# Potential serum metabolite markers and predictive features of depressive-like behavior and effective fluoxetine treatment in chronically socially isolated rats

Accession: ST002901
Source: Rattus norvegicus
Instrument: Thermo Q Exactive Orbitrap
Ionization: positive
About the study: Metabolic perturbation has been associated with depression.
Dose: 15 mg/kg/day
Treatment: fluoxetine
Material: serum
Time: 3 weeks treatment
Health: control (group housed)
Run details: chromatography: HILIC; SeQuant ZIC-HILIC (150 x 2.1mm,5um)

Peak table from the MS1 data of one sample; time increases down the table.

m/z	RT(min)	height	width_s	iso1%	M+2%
61.0286	20.15	2.1e5	63	-	-
171.0053	20.15	2.0e5	40	-	-
140.0013	20.15	2.0e5	30	-	-
97.9911	20.15	1.7e5	33	-	-
227.0335	20.15	1.6e5	40	-	-
196.0164	20.15	1.4e5	20	-	-
186.0183	20.15	1.1e5	50	-	-
174.1598	20.15	9.4e4	20	-	-
153.0106	20.15	8.3e4	16	-	-
129.1384	20.15	8.2e4	23	-	-
186.0070	20.15	8.2e4	30	-	-
240.1055	20.15	7.2e4	236	-	-
169.9769	20.15	6.8e4	20	-	-
84.9592	20.15	5.6e4	33	-	-
312.9422	20.15	5.4e4	26	-	-
198.0039	20.15	4.7e4	13	-	-
113.9632	20.15	4.4e4	20	-	-
152.9946	20.15	4.3e4	16	-	-
128.9505	20.15	4.2e4	23	-	-
200.0226	20.15	4.0e4	23	-	-
310.9854	20.15	3.4e4	23	-	-
167.9983	20.15	3.3e4	36	-	-
241.0490	20.15	3.3e4	40	-	-
154.0046	20.15	3.0e4	30	-	-
111.9842	20.15	2.9e4	23	-	-
200.0338	20.15	2.8e4	30	-	-
183.0096	20.15	2.8e4	86	-	-
196.0036	20.15	2.7e4	205	-	-
102.5353	20.15	2.7e4	50	-	-
98.9746	20.15	2.5e4	26	-	-
238.1150	20.15	2.2e4	186	-	-
209.0361	20.15	2.1e4	16	-	-
198.0102	20.15	2.0e4	43	-	-
133.0632	20.15	1.9e4	30	-	-
234.9496	20.15	1.8e4	46	-	-
221.0916	20.15	1.8e4	76	-	-
129.9787	20.15	1.8e4	17	-	-
168.0099	20.20	5.7e4	40	-	-
238.1088	20.20	4.7e4	66	-	-
142.0972	20.20	4.7e4	17	-	-
